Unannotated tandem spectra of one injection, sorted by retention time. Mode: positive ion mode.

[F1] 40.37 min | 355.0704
73.0441 [11]; 73.0514 [57]; 165.0710 [11]; 181.0707 [34]; 250.9588 [53]; 250.9762 [40]; 254.8685 [100]; 265.0574 [54]; 268.9846 [55]

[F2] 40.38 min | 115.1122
53.9424 [13]; 55.0582 [43]; 55.9355 [100]; 56.9378 [20]; 56.9678 [4]; 57.9407 [51]; 59.0568 [9]; 71.9321 [59]; 72.9310 [15]; 72.9403 [72]; 73.0470 [7]; 73.0666 [20]; 73.9305 [10]; 73.9426 [25]; 74.0543 [35]; 74.9282 [5]; 74.9352 [33]

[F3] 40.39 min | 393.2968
84.9580 [6]; 149.0231 [14]; 150.0298 [3]; 151.0301 [14]; 156.8865 [6]; 258.8197 [10]; 311.1354 [2]; 311.1678 [7]; 393.2964 [100]

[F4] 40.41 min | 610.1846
73.0531 [6]; 147.0650 [15]; 149.0409 [2]; 221.0870 [36]; 248.9981 [7]; 250.9625 [2]; 265.0167 [19]; 266.9955 [41]; 267.0108 [26]; 281.0334 [5]; 281.0539 [36]; 326.9566 [12]; 355.0704 [100]; 384.9356 [4]; 400.9919 [32]; 415.0339 [3]; 577.1280 [9]; 610.1804 [17]

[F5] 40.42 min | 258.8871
55.9434 [31]; 56.9450 [16]; 71.9320 [37]; 86.9553 [5]; 100.9356 [11]; 114.9490 [18]; 127.8666 [95]; 143.8548 [26]; 143.8658 [20]; 144.8701 [59]; 146.0581 [33]; 155.8659 [14]; 160.8665 [21]; 162.8788 [21]; 171.8436 [18]; 171.8549 [100]; 189.8580 [75]

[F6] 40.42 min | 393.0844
149.0242 [30]; 150.0304 [60]; 156.8909 [100]; 201.8269 [13]; 258.8200 [14]; 258.8333 [68]; 275.8311 [22]; 302.7976 [8]; 302.8183 [93]

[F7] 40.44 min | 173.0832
55.9372 [14]; 56.9476 [2]; 62.9833 [6]; 69.0497 [3]; 70.9465 [3]; 71.9326 [4]; 71.9546 [5]; 72.9393 [22]; 73.9378 [7]; 76.0232 [3]; 88.0179 [13]; 89.9426 [4]; 90.9044 [100]; 90.9770 [5]; 118.9159 [4]; 131.9290 [34]; 132.0023 [6]; 173.0854 [19]

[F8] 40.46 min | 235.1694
53.9414 [12]; 55.9425 [37]; 57.0728 [25]; 72.9392 [21]; 77.0380 [43]; 84.9587 [45]; 98.9729 [33]; 105.0342 [84]; 130.9061 [38]; 131.9164 [19]; 143.8654 [59]; 148.9134 [100]; 180.8992 [88]

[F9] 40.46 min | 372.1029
73.0480 [34]; 74.0439 [3]; 74.0525 [7]; 112.0473 [3]; 129.0553 [3]; 133.0152 [5]; 206.0238 [11]; 206.9942 [6]; 208.0439 [2]; 223.9348 [17]; 224.9438 [4]; 245.7931 [5]; 248.8704 [3]; 248.9926 [23]; 249.9884 [33]; 250.9687 [43]; 251.9648 [54]; 266.0256 [11]; 266.9988 [52]; 268.0006 [100]; 269.9732 [19]; 281.0508 [20]; 282.0489 [43]; 302.8138 [7]; 340.0475 [4]; 355.1122 [8]; 356.0494 [8]; 356.0746 [78]

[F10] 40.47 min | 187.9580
55.9357 [5]; 55.9408 [29]; 56.9428 [100]; 72.0827 [5]; 72.9375 [66]; 73.9409 [33]; 100.9314 [13]; 160.0708 [25]

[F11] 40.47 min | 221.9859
55.9378 [13]; 65.0410 [4]; 77.0425 [15]; 87.0438 [100]; 96.9360 [4]; 114.9454 [19]; 130.8982 [20]; 148.9120 [11]; 162.8341 [34]; 162.9070 [42]; 176.1024 [12]; 180.9760 [18]

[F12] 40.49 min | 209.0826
55.9346 [4]; 55.9398 [7]; 70.0648 [4]; 72.9388 [8]; 84.0464 [18]; 84.9595 [21]; 132.9047 [100]; 149.9086 [88]; 150.9152 [18]; 165.0654 [6]; 166.0833 [26]; 167.9262 [19]; 167.9509 [13]; 177.9109 [30]

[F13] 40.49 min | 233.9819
56.9444 [3]; 71.9593 [10]; 72.9376 [35]; 83.0496 [11]; 84.0842 [8]; 84.9615 [68]; 100.9341 [17]; 155.0718 [31]; 177.9338 [16]; 192.9410 [100]; 216.1202 [67]

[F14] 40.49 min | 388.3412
73.0484 [27]; 83.0469 [2]; 101.0593 [4]; 129.0566 [3]; 144.8717 [2]; 156.8842 [6]; 178.9665 [3]; 192.9801 [5]; 207.0023 [3]; 207.0343 [7]; 248.9694 [4]; 248.9899 [14]; 250.9621 [21]; 250.9749 [14]; 265.0215 [4]; 266.9988 [100]; 281.0471 [16]; 285.0062 [11]; 355.0671 [51]; 371.1148 [3]

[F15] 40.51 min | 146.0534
53.0430 [14]; 55.9377 [90]; 56.9455 [46]; 59.9312 [36]; 62.9827 [26]; 71.9308 [22]; 72.0839 [4]; 72.9378 [100]; 89.9416 [13]; 100.9300 [9]; 100.9583 [24]

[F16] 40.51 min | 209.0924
55.9380 [17]; 56.9711 [4]; 72.9396 [28]; 116.9482 [22]; 128.9453 [23]; 132.9005 [100]; 132.9093 [85]; 149.9051 [72]; 166.0699 [7]; 167.9166 [33]; 177.9124 [14]

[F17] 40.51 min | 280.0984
57.0720 [5]; 65.0406 [5]; 93.0266 [2]; 93.0361 [6]; 94.0358 [3]; 121.0307 [7]; 122.0335 [10]; 127.8890 [4]; 131.9060 [3]; 149.0223 [82]; 150.0290 [100]; 171.0446 [6]; 194.0876 [6]; 202.0498 [23]; 280.0999 [28]

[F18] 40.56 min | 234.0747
55.0592 [2]; 55.9371 [11]; 56.9469 [8]; 70.9649 [3]; 72.9377 [23]; 77.0411 [14]; 83.0487 [6]; 84.0795 [21]; 84.9591 [100]; 98.9533 [8]; 100.9299 [8]; 100.9427 [4]; 105.0719 [4]; 111.0423 [9]; 113.0588 [9]; 114.0920 [9]; 114.9447 [9]; 118.9460 [2]; 126.9435 [9]; 127.8690 [9]; 128.8788 [2]; 128.9436 [16]; 132.0835 [2]; 149.0194 [7]; 155.0687 [24]; 156.1013 [3]; 159.9474 [8]; 172.8558 [8]; 172.9282 [27]; 173.0851 [20]; 192.9355 [56]; 193.0106 [8]; 210.9510 [3]; 216.1223 [34]; 216.1573 [6]; 217.0994 [9]

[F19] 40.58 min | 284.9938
55.9376 [100]; 56.9474 [21]; 56.9677 [10]; 69.9550 [10]; 70.9593 [23]; 71.9307 [17]; 72.9410 [42]; 82.9607 [15]; 97.9723 [24]; 100.9339 [35]; 113.9622 [11]; 114.9462 [17]; 123.0042 [9]; 126.9499 [51]; 128.9524 [11]; 128.9642 [11]; 149.0574 [14]; 151.8643 [10]; 152.8747 [18]; 156.9586 [10]; 164.9868 [12]; 167.9514 [40]; 168.9573 [38]; 169.9699 [20]; 172.9555 [30]; 185.9593 [33]; 196.9560 [23]; 197.9603 [40]; 200.9493 [25]; 207.8274 [26]; 213.9541 [47]; 214.9691 [9]; 215.8899 [11]; 225.9575 [12]; 243.8943 [18]; 243.9682 [75]

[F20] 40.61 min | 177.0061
55.9375 [72]; 56.9462 [8]; 56.9664 [3]; 57.9362 [2]; 60.9893 [2]; 65.0398 [4]; 70.9563 [2]; 71.9307 [29]; 71.9553 [3]; 72.9388 [100]; 72.9884 [4]; 74.9327 [3]; 77.0396 [3]; 78.9994 [3]; 82.9820 [4]; 84.9616 [11]; 89.9394 [13]; 90.9053 [7]; 94.9003 [9]; 96.9632 [6]; 97.9297 [3]; 97.9701 [3]; 98.9615 [4]; 100.9322 [6]; 100.9555 [7]; 113.9641 [5]; 116.9258 [8]; 117.9352 [18]; 122.9587 [2]; 128.9518 [21]; 131.0034 [6]; 131.0935 [2]; 131.9237 [3]; 134.8904 [2]; 140.9594 [4]; 149.0210 [7]

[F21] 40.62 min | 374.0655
57.0719 [7]; 73.0493 [45]; 74.0487 [7]; 75.0474 [21]; 98.9859 [12]; 115.0430 [7]; 143.8806 [6]; 143.9788 [6]; 164.9622 [6]; 203.8601 [7]; 203.8730 [9]; 240.9070 [10]; 242.8550 [7]; 250.9848 [10]; 251.9629 [39]; 251.9834 [55]; 252.9674 [16]; 253.9647 [49]; 256.8911 [10]; 266.0186 [10]; 267.0024 [5]; 267.9981 [15]; 268.0137 [31]; 268.9905 [27]; 269.0069 [14]; 269.8359 [8]; 269.9988 [100]; 283.0537 [5]; 284.0423 [5]; 314.8944 [11]; 332.8141 [9]; 332.8566 [6]; 342.0454 [9]; 357.0659 [9]; 358.0676 [94]; 358.0861 [20]

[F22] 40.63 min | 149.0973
55.9379 [40]; 57.9418 [11]; 62.9308 [6]; 62.9378 [9]; 65.0398 [87]; 67.0444 [3]; 71.9314 [76]; 72.9394 [100]; 77.0407 [13]; 89.9410 [28]; 90.8973 [11]; 93.0312 [11]; 105.0288 [15]

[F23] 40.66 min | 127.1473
51.0275 [14]; 53.0417 [30]; 53.9416 [100]; 55.0218 [18]; 55.9385 [37]; 56.9434 [14]; 56.9713 [8]; 57.9381 [50]; 59.9320 [81]; 60.9893 [8]; 62.9838 [6]; 63.9331 [4]; 67.0560 [16]; 67.9380 [9]; 68.9360 [7]; 69.0334 [8]; 69.9373 [39]; 71.9310 [70]; 71.9539 [14]; 72.9380 [30]; 73.9350 [6]; 77.0393 [4]; 77.9387 [7]; 79.0510 [8]; 80.9418 [8]; 81.0366 [43]; 81.0752 [5]; 83.9337 [5]; 84.9599 [11]; 85.9342 [37]; 86.9552 [5]; 97.9690 [5]; 100.9589 [12]; 109.0319 [19]; 112.9589 [12]; 113.9639 [10]

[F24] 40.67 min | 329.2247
72.9395 [4]; 80.9754 [19]; 98.9847 [100]; 174.9886 [16]; 176.9911 [4]; 202.8678 [11]; 246.8593 [18]; 252.9189 [5]; 298.7999 [6]

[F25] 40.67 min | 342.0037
55.9355 [31]; 55.9399 [7]; 73.0269 [15]; 84.9665 [8]; 127.0151 [100]; 143.9357 [43]; 153.0667 [22]; 180.9587 [12]; 204.8346 [38]; 216.0890 [26]; 218.8319 [26]; 229.0818 [13]

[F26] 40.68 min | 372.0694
73.0477 [43]; 74.0502 [10]; 101.0579 [3]; 111.0455 [4]; 129.0564 [4]; 133.0153 [3]; 147.0652 [6]; 148.0672 [4]; 178.9630 [6]; 179.9574 [4]; 179.9688 [2]; 193.9805 [3]; 207.0343 [4]; 207.0410 [4]; 208.0347 [6]; 222.9401 [6]; 223.9361 [4]; 248.9886 [5]; 249.9883 [14]; 250.9691 [20]; 251.9682 [41]; 265.0272 [7]; 266.0169 [15]; 267.0001 [42]; 267.1438 [2]; 267.9996 [100]; 269.9688 [8]; 281.0482 [10]; 282.0553 [18]; 286.0176 [2]; 327.0839 [5]; 340.0410 [3]; 355.0700 [5]; 355.1112 [6]; 356.0652 [35]; 356.0825 [18]

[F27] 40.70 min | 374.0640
73.0474 [37]; 74.0502 [17]; 75.0442 [14]; 98.9821 [15]; 156.8906 [10]; 174.9879 [6]; 249.9951 [4]; 250.9869 [4]; 252.9657 [36]; 253.9731 [8]; 268.0031 [60]; 268.9859 [12]; 269.0095 [39]; 269.9962 [93]; 283.0409 [4]; 358.0651 [100]

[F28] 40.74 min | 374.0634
73.0492 [22]; 75.0494 [23]; 87.0461 [4]; 156.8976 [5]; 196.9430 [12]; 251.9727 [62]; 252.9582 [7]; 252.9829 [21]; 253.9601 [21]; 267.9910 [71]; 269.0009 [100]; 269.0142 [14]; 270.0034 [79]; 358.0685 [45]

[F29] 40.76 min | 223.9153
55.9371 [3]; 67.9352 [4]; 73.0494 [5]; 74.0509 [2]; 84.9615 [3]; 96.9370 [8]; 97.9692 [2]; 118.9226 [2]; 118.9987 [4]; 119.9979 [3]; 132.9037 [3]; 133.0118 [4]; 134.0118 [4]; 137.9647 [9]; 138.9748 [2]; 141.9360 [4]; 161.9551 [4]; 162.9694 [3]; 163.9669 [8]; 164.9832 [4]; 165.9866 [8]; 176.9820 [4]; 190.0212 [4]; 191.0018 [26]; 192.0022 [75]; 207.0315 [28]; 208.0331 [100]; 210.0107 [2]

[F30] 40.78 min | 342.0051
84.9628 [43]; 114.9514 [31]; 127.0088 [54]; 141.9816 [32]; 147.9061 [33]; 152.0621 [95]; 152.9062 [36]; 152.9597 [26]; 153.0654 [100]; 154.0671 [55]; 156.8890 [39]; 165.0609 [27]; 165.0752 [30]; 166.9476 [40]; 170.9743 [55]; 173.0125 [48]; 180.9570 [65]; 183.0709 [26]; 196.9549 [27]; 197.9590 [43]; 204.8340 [39]; 215.9683 [68]; 224.9822 [46]; 229.0317 [52]; 229.0903 [35]; 230.0413 [73]; 233.8430 [59]; 247.0514 [45]; 252.9804 [28]; 255.0880 [74]; 255.1357 [34]; 263.9628 [31]; 265.9744 [28]; 266.9957 [57]; 301.0670 [53]; 311.9964 [27]

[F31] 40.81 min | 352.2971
57.0819 [8]; 82.9917 [10]; 84.9626 [10]; 202.8952 [21]; 212.0883 [16]; 218.8716 [11]; 225.9240 [11]; 282.1592 [100]

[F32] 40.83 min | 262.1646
55.9374 [100]; 56.9456 [30]; 56.9695 [9]; 71.9315 [13]; 72.9383 [73]; 78.0372 [5]; 84.9596 [56]; 86.9539 [23]; 87.0488 [6]; 89.9418 [9]; 100.0768 [12]; 100.9308 [43]; 114.9499 [49]; 117.9370 [20]; 126.9416 [27]; 127.8898 [48]; 128.8960 [55]; 131.9522 [7]; 140.9625 [22]; 146.0651 [15]; 156.9558 [46]; 157.9671 [8]; 159.9430 [31]; 160.9494 [39]; 167.9511 [39]; 168.9662 [28]; 172.9645 [16]; 185.9544 [58]; 202.8801 [52]; 214.9754 [9]; 243.9615 [19]; 246.1043 [19]

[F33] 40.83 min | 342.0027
51.9443 [18]; 55.9357 [12]; 72.9374 [21]; 82.9654 [30]; 84.9568 [30]; 126.9968 [9]; 134.9528 [19]; 136.9314 [29]; 151.0541 [10]; 152.0627 [20]; 153.0680 [56]; 153.9690 [20]; 154.0049 [31]; 165.0747 [32]; 166.0844 [32]; 167.0866 [43]; 170.9769 [22]; 180.8705 [22]; 180.9546 [89]; 197.9619 [35]; 229.0989 [12]; 230.0547 [37]; 280.9825 [28]; 301.1342 [100]; 311.9850 [15]

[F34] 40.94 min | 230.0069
53.0408 [15]; 55.9375 [27]; 70.9632 [16]; 72.9394 [23]; 77.0396 [13]; 81.0335 [16]; 84.0793 [12]; 84.9595 [18]; 86.0628 [18]; 97.9671 [14]; 98.0618 [20]; 99.0150 [20]; 100.9341 [14]; 128.9501 [14]; 130.8985 [45]; 137.9608 [14]; 137.9942 [13]; 142.9426 [17]; 143.0073 [100]; 143.8597 [16]; 144.9805 [12]; 147.0067 [12]; 148.9133 [15]; 159.0039 [11]; 162.8932 [10]; 171.0006 [59]; 180.0817 [15]; 180.9035 [28]; 189.0122 [91]; 193.0861 [11]; 193.9095 [15]; 194.0779 [17]; 194.0941 [29]; 207.0272 [10]; 212.1246 [21]; 214.0418 [27]

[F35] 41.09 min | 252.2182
55.9365 [54]; 71.9352 [37]; 72.9372 [49]; 84.9596 [69]; 100.9374 [22]; 114.9537 [19]; 116.9626 [19]; 126.9514 [23]; 130.9232 [34]; 131.9084 [17]; 131.9506 [19]; 132.9445 [20]; 136.9125 [27]; 136.9914 [29]; 143.8598 [16]; 145.0545 [28]; 147.0739 [21]; 147.9008 [29]; 150.9233 [29]; 151.9040 [47]; 159.9409 [17]; 164.9888 [100]; 166.9302 [19]; 176.9338 [27]; 178.0214 [16]; 187.9146 [16]; 187.9959 [20]; 190.9082 [16]; 192.8979 [37]; 192.9395 [71]; 196.0645 [21]; 206.0816 [17]; 206.8157 [17]; 210.9112 [32]; 211.0669 [26]; 233.9108 [36]

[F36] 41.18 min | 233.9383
55.0558 [14]; 55.9374 [38]; 56.9460 [29]; 70.9575 [13]; 71.9336 [12]; 71.9556 [13]; 72.0839 [11]; 72.9383 [26]; 77.0405 [14]; 83.0511 [9]; 84.0827 [14]; 84.9597 [94]; 100.9323 [32]; 111.0469 [25]; 112.0748 [10]; 114.0996 [15]; 118.9418 [14]; 126.9483 [25]; 128.9451 [14]; 129.0527 [13]; 130.0639 [11]; 131.9274 [11]; 132.8965 [14]; 134.8937 [9]; 141.9727 [15]; 155.0683 [42]; 172.9292 [24]; 173.0755 [25]; 173.0865 [12]; 192.9370 [75]; 198.1139 [18]; 198.1549 [9]; 211.9413 [9]; 216.1238 [100]; 216.1568 [44]; 217.1143 [48]

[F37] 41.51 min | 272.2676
55.9373 [27]; 56.9676 [11]; 72.0863 [9]; 72.9398 [9]; 77.0438 [10]; 84.9617 [50]; 97.9710 [11]; 100.9285 [14]; 112.8978 [19]; 113.9647 [10]; 118.9237 [15]; 124.9919 [18]; 143.8583 [11]; 156.8873 [100]; 161.0855 [16]; 168.0096 [10]; 173.9738 [10]; 174.9015 [15]; 180.9611 [10]; 181.0736 [25]; 182.9967 [17]; 184.8557 [10]; 184.9876 [12]; 185.0126 [10]; 188.9202 [18]; 189.8718 [10]; 196.0750 [13]; 198.0928 [28]; 214.0504 [11]; 217.8664 [24]; 228.0204 [11]; 230.8877 [35]; 230.9364 [11]; 230.9922 [11]; 246.8177 [12]; 272.2652 [12]

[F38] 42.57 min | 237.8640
55.9371 [66]; 56.9426 [37]; 56.9708 [23]; 59.0525 [32]; 72.9397 [28]; 77.0400 [25]; 81.0339 [36]; 84.9603 [77]; 91.0564 [53]; 100.9316 [40]; 118.9211 [77]; 120.0821 [24]; 127.8831 [100]; 128.8919 [45]; 132.8985 [59]; 133.9062 [67]; 134.9125 [67]; 136.9276 [65]; 143.8796 [27]; 144.8905 [29]; 148.0816 [48]; 150.9706 [49]; 163.1499 [23]; 165.9043 [37]; 174.0926 [52]; 176.0735 [35]; 178.9054 [24]; 189.0673 [30]; 191.8641 [31]; 192.0909 [34]; 196.8991 [25]; 196.9419 [25]; 196.9562 [31]; 196.9698 [25]; 201.8852 [57]; 220.0943 [33]

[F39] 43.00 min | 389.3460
73.0491 [26]; 74.0493 [13]; 83.0515 [4]; 101.0649 [5]; 111.0420 [5]; 129.0531 [10]; 130.0603 [4]; 149.0434 [6]; 167.0123 [4]; 178.9607 [5]; 191.0026 [11]; 191.9993 [3]; 206.0134 [3]; 207.0348 [48]; 208.0027 [6]; 222.9382 [12]; 223.0617 [16]; 223.9309 [9]; 249.9896 [17]; 250.9671 [19]; 251.9665 [24]; 257.8307 [4]; 265.0272 [4]; 266.0181 [13]; 267.0000 [37]; 267.9998 [73]; 281.0484 [16]; 282.0493 [14]; 286.0068 [13]; 301.1365 [5]; 312.9453 [3]; 340.0307 [3]; 355.0779 [4]; 356.0678 [100]; 372.0885 [12]; 372.1159 [6]

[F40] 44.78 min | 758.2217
73.0489 [6]; 147.0611 [9]; 147.0694 [5]; 207.0336 [6]; 221.0866 [13]; 266.9998 [12]; 281.0534 [78]; 295.1092 [5]; 324.9830 [9]; 326.9506 [4]; 326.9756 [9]; 341.0187 [42]; 355.0591 [4]; 355.0714 [12]; 415.0433 [14]; 429.0866 [28]; 503.0829 [11]; 503.1072 [25]; 503.1264 [7]; 503.1430 [3]; 758.2246 [100]

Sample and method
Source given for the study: vinegar
MS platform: Agilent 5977B,  TripleTOF5600
Material: commercial vinegar
Dataset: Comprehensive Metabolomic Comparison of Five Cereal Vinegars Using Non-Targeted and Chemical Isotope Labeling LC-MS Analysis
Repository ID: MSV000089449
